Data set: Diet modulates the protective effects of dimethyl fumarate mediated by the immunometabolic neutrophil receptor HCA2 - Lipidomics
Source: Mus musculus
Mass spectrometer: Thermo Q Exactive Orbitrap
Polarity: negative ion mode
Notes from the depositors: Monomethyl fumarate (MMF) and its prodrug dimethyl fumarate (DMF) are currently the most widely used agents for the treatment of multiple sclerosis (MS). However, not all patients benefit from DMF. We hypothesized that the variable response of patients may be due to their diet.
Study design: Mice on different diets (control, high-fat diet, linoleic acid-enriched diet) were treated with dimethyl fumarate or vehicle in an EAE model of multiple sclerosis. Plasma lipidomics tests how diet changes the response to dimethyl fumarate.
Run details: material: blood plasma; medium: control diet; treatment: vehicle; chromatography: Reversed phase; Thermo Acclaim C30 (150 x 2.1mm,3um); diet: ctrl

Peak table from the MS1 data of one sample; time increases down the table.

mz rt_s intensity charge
2332.686 547 4.5e5 -
1101.560 547 1.8e5 -
2710.455 550 7.1e5 -
819.549 550 6.6e5 1
810.526 550 6.6e5 -
293.176 550 5.1e5 -
823.534 550 4.6e5 -
2454.656 550 3.0e5 1
828.642 554 3.9e5 -
872.602 558 7.3e5 1
2437.688 558 6.1e5 1
1696.092 558 5.6e5 1
2395.705 558 5.5e5 1
361.163 558 4.6e5 -
2479.660 558 3.9e5 1
1577.110 558 2.4e5 -
1663.171 558 2.3e5 -
860.581 562 5.6e5 -
1748.127 562 3.9e5 1
2463.701 562 2.2e5 -
1032.539 565 4.4e5 -
894.550 565 3.8e5 -
873.555 565 3.1e5 -
701.559 565 3.1e5 -
1648.157 565 2.8e5 -
1477.860 565 2.4e5 -
891.595 565 2.1e5 -
747.567 565 1.6e5 -
787.576 571 3.8e5 -
1718.161 571 3.2e5 1
1712.101 571 3.0e5 -
921.567 571 2.8e5 -
2365.748 571 2.6e5 -
2517.681 571 1.0e5 -
1605.179 573 7.6e5 1
841.631 573 7.2e5 1
2458.727 573 5.6e5 -
1580.169 573 3.9e5 -
776.563 573 3.3e5 -
2445.713 573 2.9e5 1
2427.688 573 2.1e5 1
2398.718 573 2.0e5 -
2575.661 573 2.0e5 -
2420.711 573 1.9e5 -
1662.169 573 1.9e5 -
2466.686 573 1.5e5 -
988.552 573 1.4e5 -
2585.649 573 1.1e5 -
2452.684 576 5.2e5 1
2659.645 576 5.1e5 1
2489.707 576 4.4e5 1
884.851 576 4.1e5 -
2614.659 576 4.0e5 1
967.551 576 3.8e5 -
2681.625 576 3.6e5 1
2529.666 576 3.6e5 1
2551.648 576 3.5e5 1
1761.116 576 3.0e5 1
1678.127 576 3.0e5 -
2545.666 576 2.7e5 -
2590.668 576 2.7e5 1
2602.653 576 2.6e5 1
2564.668 576 2.6e5 -
2593.663 576 2.5e5 -
1667.111 576 2.5e5 -
2645.628 576 2.5e5 1
2588.666 576 2.3e5 -
2500.696 576 2.2e5 1
1230.550 576 1.9e5 -
2567.650 576 1.7e5 1
2513.703 576 1.3e5 -
730.541 580 7.1e5 1
2577.650 580 6.3e5 1
985.472 580 5.7e5 1
1862.072 580 5.1e5 1
1632.111 580 4.6e5 -
1628.075 580 3.9e5 -
2520.672 580 3.6e5 1
771.564 580 2.7e5 -
1705.144 580 2.7e5 -
2476.700 580 2.7e5 1
1574.131 580 1.6e5 -
343.995 584 6.9e5 1
814.501 584 5.5e5 1
1805.101 584 4.5e5 1
751.549 584 3.4e5 -
1930.057 584 1.9e5 1
1089.514 587 4.0e5 1
878.554 587 1.7e5 -
832.550 587 1.6e5 -
1158.502 587 1.2e5 -
964.553 590 7.7e5 -
1646.130 590 6.3e5 1
1748.108 590 5.5e5 1
1713.113 590 4.2e5 1
361.163 590 4.2e5 -
1657.131 590 3.9e5 1
1770.085 590 3.2e5 1
1683.143 590 2.9e5 1
1625.160 590 2.7e5 1
405.190 590 2.2e5 -
840.513 590 2.1e5 1
1838.073 590 1.6e5 -
1818.112 590 1.5e5 -
2534.686 590 1.5e5 -
1875.093 590 1.4e5 -
315.041 590 1.2e5 -
2599.648 590 1.1e5 -
1840.080 590 9.8e4 -
1760.130 590 9.8e4 -
1886.098 590 9.7e4 -
867.597 593 6.2e5 -
1065.513 593 5.5e5 1
1725.114 593 5.0e5 1
976.552 593 4.9e5 1
791.607 593 3.7e5 1
919.618 593 3.3e5 -
1044.540 593 2.4e5 1
1781.101 593 2.1e5 1
961.476 593 2.1e5 -
1620.110 593 1.8e5 -
1692.144 593 1.8e5 -
1816.096 593 1.5e5 -
946.534 593 1.3e5 -
1497.889 593 1.3e5 -
1598.148 593 1.0e5 -
904.569 593 8.2e4 -
1032.540 596 3.8e5 1
1133.500 596 2.7e5 1
1058.556 596 1.9e5 -
1100.527 596 1.8e5 1
888.614 596 1.5e5 -
1002.572 596 1.3e5 -
1001.569 596 1.3e5 -
1112.528 596 1.2e5 -
935.585 596 1.1e5 -
708.547 600 3.7e5 -
845.529 600 3.3e5 -
938.536 600 2.3e5 1
832.513 600 2.2e5 -
913.515 600 2.2e5 -
894.548 600 1.3e5 -
916.534 603 3.5e5 1
873.550 603 2.0e5 -
1006.523 603 1.5e5 1
1074.509 603 9.8e4 -
774.546 606 5.3e5 -
726.546 606 3.4e5 1
1016.543 606 3.1e5 1
798.545 606 1.4e5 -
672.499 606 1.1e5 -
1020.539 609 7.1e5 -
948.556 609 5.2e5 1
1088.527 609 4.2e5 -
1588.159 609 4.0e5 1
1585.167 609 3.4e5 -
910.579 609 3.1e5 -
1656.146 609 3.0e5 -
790.540 609 2.7e5 -
1600.160 609 2.4e5 1
860.604 609 2.4e5 -
1653.159 609 2.3e5 -
1668.147 609 1.9e5 -
1627.176 609 1.9e5 -
1695.160 609 1.9e5 -
1747.162 609 1.5e5 -
1664.150 609 1.2e5 -
1642.129 609 8.6e4 -
834.569 609 7.8e4 -
778.576 613 7.3e5 1
678.380 613 6.0e5 -
974.573 613 5.3e5 1
1521.126 613 4.6e5 -
990.568 613 4.5e5 1
293.176 613 4.3e5 -
762.567 613 3.4e5 1
866.500 613 2.9e5 -
1042.560 613 2.6e5 -
806.541 613 2.5e5 1
924.589 613 1.8e5 -
877.647 613 1.8e5 -
978.565 613 1.6e5 1
1736.136 613 1.6e5 -
1059.560 613 1.5e5 -
1762.143 613 1.4e5 -
966.562 613 1.4e5 -
1168.515 613 1.2e5 -
1860.111 613 1.0e5 -
702.545 613 8.0e4 -
1718.161 616 5.4e5 1
816.518 616 4.9e5 1
1786.146 616 3.3e5 -
782.571 616 2.7e5 -
1788.137 616 2.2e5 1
1758.156 616 1.5e5 1
1856.123 616 1.1e5 -
1559.126 616 7.9e4 -
1688.183 619 5.4e5 1
895.579 619 4.6e5 -
960.595 619 4.0e5 -
1024.523 619 3.5e5 -
1784.181 619 2.9e5 -
1674.191 619 2.7e5 -
1637.156 619 1.9e5 -
1691.176 619 1.8e5 -
1705.152 619 1.7e5 -
1773.137 619 1.3e5 -
955.554 623 6.7e5 -
1677.182 623 4.9e5 1
844.595 623 4.6e5 1
1623.179 623 3.3e5 -
1746.163 623 2.1e5 -
1026.523 623 1.5e5 -
1512.118 626 6.7e5 -
728.560 626 5.3e5 1
536.505 626 4.7e5 -
864.613 626 4.7e5 1
1750.135 626 3.0e5 -
2346.709 626 2.7e5 1
1843.134 626 2.2e5 -
543.442 626 2.1e5 -
1577.148 626 2.0e5 -
1535.174 630 6.8e5 1
815.600 630 6.2e5 -
2465.718 630 5.6e5 1
1774.141 630 4.6e5 1
1647.146 630 3.8e5 1
2533.710 630 3.0e5 -
1549.159 630 2.3e5 -
2535.716 630 2.0e5 -
1584.119 634 6.3e5 1
728.525 634 6.1e5 -
2365.694 634 3.5e5 -
1603.167 634 3.4e5 1
1562.129 634 2.2e5 1
2363.733 634 1.4e5 -
2369.741 634 1.3e5 -
2459.692 637 6.7e5 1
795.549 637 5.5e5 -
796.544 637 4.9e5 1
821.564 637 4.4e5 1
1578.165 637 3.9e5 1
866.589 637 3.8e5 -
1484.104 637 3.7e5 -
1554.123 637 3.6e5 1
886.581 637 3.4e5 -
1581.140 637 2.4e5 1
846.586 637 2.2e5 -
1602.166 637 1.9e5 -
812.541 637 1.9e5 -
2408.713 637 1.7e5 -
1623.111 637 1.6e5 -
862.535 637 1.5e5 -
2596.670 637 1.1e5 -
950.506 641 6.6e5 1
750.544 641 6.0e5 -
2419.723 641 5.2e5 1
1768.112 641 4.7e5 1
1009.545 641 2.9e5 -
1018.492 641 2.5e5 -
2527.678 641 2.3e5 1
1103.572 641 2.1e5 -
934.534 641 1.7e5 -
760.528 644 6.4e5 1
2441.726 644 5.7e5 1
487.379 644 4.1e5 -
1001.528 648 6.1e5 1
2401.752 648 4.8e5 -
808.550 648 3.5e5 -
767.610 648 2.6e5 -
858.524 648 2.4e5 -
1604.146 648 1.9e5 -
871.576 651 7.0e5 -
1689.186 651 4.4e5 -
1611.132 651 3.9e5 -
274.981 651 3.9e5 -
2517.756 651 3.7e5 -
2409.707 651 3.3e5 1
274.869 651 2.4e5 -
1678.201 654 5.2e5 1
2519.756 654 5.0e5 1
1654.154 654 3.8e5 1
2499.777 654 3.8e5 1
1153.586 654 2.9e5 1
1681.172 654 2.6e5 -
1747.189 654 2.3e5 -
984.553 654 1.9e5 -
2463.754 654 1.6e5 1
1794.137 654 1.5e5 -
2609.734 657 5.7e5 1
948.595 657 5.6e5 -
936.597 657 4.9e5 1
700.528 657 3.9e5 -
2559.728 657 2.1e5 -
1778.163 660 2.5e5 -
793.620 664 3.2e5 -
1776.158 664 3.1e5 -
2497.773 664 3.0e5 -
2563.733 664 3.0e5 -
1700.177 664 2.6e5 -
1661.217 667 6.8e5 1
829.960 667 6.5e5 2
831.209 667 3.9e5 -
279.232 667 3.5e5 -
274.534 667 1.3e5 -
266.980 671 6.8e5 -
847.583 671 5.9e5 1
267.092 671 5.6e5 -
912.593 671 5.3e5 1
266.869 671 4.6e5 3
1660.210 671 4.0e5 -
2416.778 671 3.7e5 1
872.605 671 3.4e5 1
404.298 671 2.6e5 -
978.527 671 2.5e5 -
1129.591 671 2.5e5 -
404.047 671 2.3e5 2
266.972 671 1.4e5 -
2486.747 671 1.4e5 -
283.264 671 1.3e5 -
274.422 671 1.2e5 -
1915.178 671 1.2e5 -
274.645 671 1.1e5 -
274.527 671 6.7e4 -
1762.117 674 5.4e5 1
1606.154 674 4.9e5 1
581.526 674 4.1e5 -
2548.692 674 3.3e5 -
944.570 674 2.2e5 -
1634.179 674 2.1e5 1
1698.185 674 2.1e5 -
2391.750 674 2.0e5 1
990.538 674 1.8e5 -
1648.195 677 3.2e5 -
960.549 677 3.1e5 -
758.535 677 2.3e5 -
838.556 677 2.0e5 -
1604.181 677 1.4e5 1
1392.931 680 2.6e5 -
1820.146 682 7.2e5 1
1688.094 682 5.1e5 1
2475.694 682 3.5e5 -
1534.087 682 3.1e5 -
2605.725 682 3.1e5 1
2542.681 682 2.4e5 -
1577.134 682 2.1e5 1
1675.145 682 1.8e5 -
2673.707 682 1.4e5 1
1742.131 682 1.2e5 1
792.556 685 7.5e5 1
902.516 685 6.3e5 1
1888.133 685 3.9e5 1
970.504 685 2.9e5 1
1044.513 685 2.6e5 1
1756.088 685 2.4e5 1
931.551 685 2.0e5 -
1112.500 685 1.4e5 1
902.554 685 1.4e5 -
1769.151 685 1.2e5 -
1825.082 685 1.2e5 -
2742.699 685 1.1e5 1
1810.121 685 1.0e5 1
1480.890 685 1.0e5 -
1797.176 685 9.8e4 -
1197.583 685 9.8e4 -
816.581 685 7.8e4 -
916.572 685 6.4e4 -
876.538 688 4.4e5 1
888.548 688 2.9e5 1
1956.120 688 2.7e5 1
980.586 688 2.3e5 1
956.540 688 2.1e5 1
1594.143 688 1.8e5 1
1048.571 688 1.8e5 -
1010.595 688 1.5e5 1
1038.490 688 1.4e5 -
582.548 688 1.3e5 -
983.558 688 1.3e5 -
2024.109 688 1.3e5 1
1845.146 688 1.2e5 -
1662.129 688 1.1e5 -
1837.130 688 1.1e5 1
1534.863 688 1.0e5 -
1028.539 688 9.3e4 -
1726.147 688 8.7e4 1
961.599 688 8.5e4 -
1180.483 688 7.5e4 -
1170.531 692 5.9e5 1
1238.517 692 3.0e5 1
990.572 692 2.4e5 1
1024.527 692 1.8e5 1
944.527 692 1.7e5 -
872.564 692 1.5e5 1
1058.561 692 1.4e5 -
405.190 692 1.4e5 -
1618.945 692 1.4e5 1
1051.545 692 1.3e5 1
1078.583 692 1.2e5 1
815.633 692 1.2e5 -
1116.561 692 1.2e5 -
